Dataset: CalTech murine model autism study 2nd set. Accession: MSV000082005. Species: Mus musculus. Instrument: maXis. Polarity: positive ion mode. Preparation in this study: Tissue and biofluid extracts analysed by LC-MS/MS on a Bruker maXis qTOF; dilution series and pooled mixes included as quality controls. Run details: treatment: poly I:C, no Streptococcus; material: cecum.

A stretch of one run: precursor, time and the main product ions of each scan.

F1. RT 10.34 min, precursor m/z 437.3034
<mz_array>169.0263 113.0005 325.3026 80.9475 249.2634 435.2890 175.1483 139.0197 313.1942 125.1380 435.3646 181.1962 149.1411 267.0927 213.0987 109.1019 127.0031 422.3525</mz_array>
<intensity_array>999 271 80 73 70 69 67 66 54 52 52 51 47 47 44 42 42 42</intensity_array>

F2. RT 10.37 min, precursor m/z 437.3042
<mz_array>169.0259 113.0005 437.3023 83.0863 249.2543 123.1195 351.3302 435.3126 81.0712 137.1329 343.2833 395.2146 169.0664 171.0148 326.3002 339.2237 233.1001 138.1349</mz_array>
<intensity_array>999 253 173 155 118 74 59 56 49 48 40 40 38 37 37 37 36 35</intensity_array>

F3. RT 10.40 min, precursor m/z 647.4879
<mz_array>647.4836 645.4692 349.2391 389.2629 229.0479 155.0086 552.5435 337.2408 233.1757 211.0358 644.4438 645.3885 189.1647 565.4269 235.1719 315.2553 645.3533 279.1953</mz_array>
<intensity_array>999 110 60 48 38 38 35 34 32 27 27 27 26 24 24 23 22 21</intensity_array>

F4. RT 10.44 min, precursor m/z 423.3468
<mz_array>423.3441 137.1347 363.2533 97.1047 210.9630 197.0771 226.1243 183.0442 421.3157 129.0701 81.0742 323.1699 179.0837 310.0489 283.1480 407.3425 117.0691 341.2051</mz_array>
<intensity_array>999 151 108 105 100 83 83 78 78 75 73 70 68 68 65 65 63 63</intensity_array>

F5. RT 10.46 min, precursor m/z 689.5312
<mz_array>281.2482 355.2627 315.2506 357.2795 356.2638 297.2424 373.2726 279.2327 299.2548 282.2526 263.2374 358.2823 159.1187 111.1131 374.2763 121.0994 653.5020 687.2966</mz_array>
<intensity_array>999 562 506 432 390 383 358 326 326 300 290 218 199 196 189 187 182 152</intensity_array>

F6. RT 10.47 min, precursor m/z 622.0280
<mz_array>622.0272 619.3624 620.4211 619.4861 620.4733 601.4699 140.0659 348.2524 572.5020 481.2524 317.2197 366.2991 87.0536 618.4833 266.2922 475.9854 207.0689 367.3160</mz_array>
<intensity_array>999 162 123 121 96 87 76 76 75 69 67 66 64 63 60 60 58 57</intensity_array>

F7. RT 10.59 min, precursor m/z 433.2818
<mz_array>433.2858 151.0748 375.2071 188.1070 216.1403 377.2194 169.0276 231.1463 152.0779 417.2580 232.1523 333.1568 376.2090 112.9997 417.2043 391.2810 218.1480 413.9163</mz_array>
<intensity_array>999 383 242 210 156 152 111 96 75 75 66 52 51 41 41 40 37 36</intensity_array>

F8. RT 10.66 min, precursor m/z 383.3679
<mz_array>383.3712 161.1336 308.0802 257.2267 381.2037 119.0839 371.8252 189.1599 205.2055 287.2747 381.3316 191.1785 219.0705 295.1628 111.1180 107.0802 217.1896 314.8457</mz_array>
<intensity_array>999 207 174 169 169 165 165 140 135 135 135 127 127 127 123 114 110 110</intensity_array>

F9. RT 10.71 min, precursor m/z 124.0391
<mz_array>124.0392 115.9619</mz_array>
<intensity_array>999 36</intensity_array>

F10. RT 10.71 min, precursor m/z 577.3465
<mz_array>577.3492 175.1128 575.3788 574.4539 354.2694 338.2453 161.1343 383.3620 87.0415 257.2319 558.4161 558.4800 124.0059 83.0841 230.0893 260.2318 185.1301 287.2706</mz_array>
<intensity_array>999 35 35 32 30 29 28 27 25 25 24 21 20 20 20 20 19 19</intensity_array>

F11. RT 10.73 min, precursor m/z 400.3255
<mz_array>400.3245 378.7565 337.1936 384.2456 289.1822 336.6739 285.1214 139.9861 391.2469 178.9626 112.9643 372.2002 88.0735 273.2813 357.2776 391.1434 285.2382 317.2841</mz_array>
<intensity_array>999 82 80 71 69 69 66 64 64 62 58 58 55 53 53 53 51 51</intensity_array>

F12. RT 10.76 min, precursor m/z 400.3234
<mz_array>400.3264 266.1168 306.3094 272.3014 236.9902 316.1690 393.3259 142.0903 237.1293 395.3578 156.0800 287.2484 263.2892 149.1280 175.0187 341.3163 398.2279 329.7568</mz_array>
<intensity_array>999 82 53 52 47 47 44 41 41 41 39 37 33 32 32 30 30 29</intensity_array>
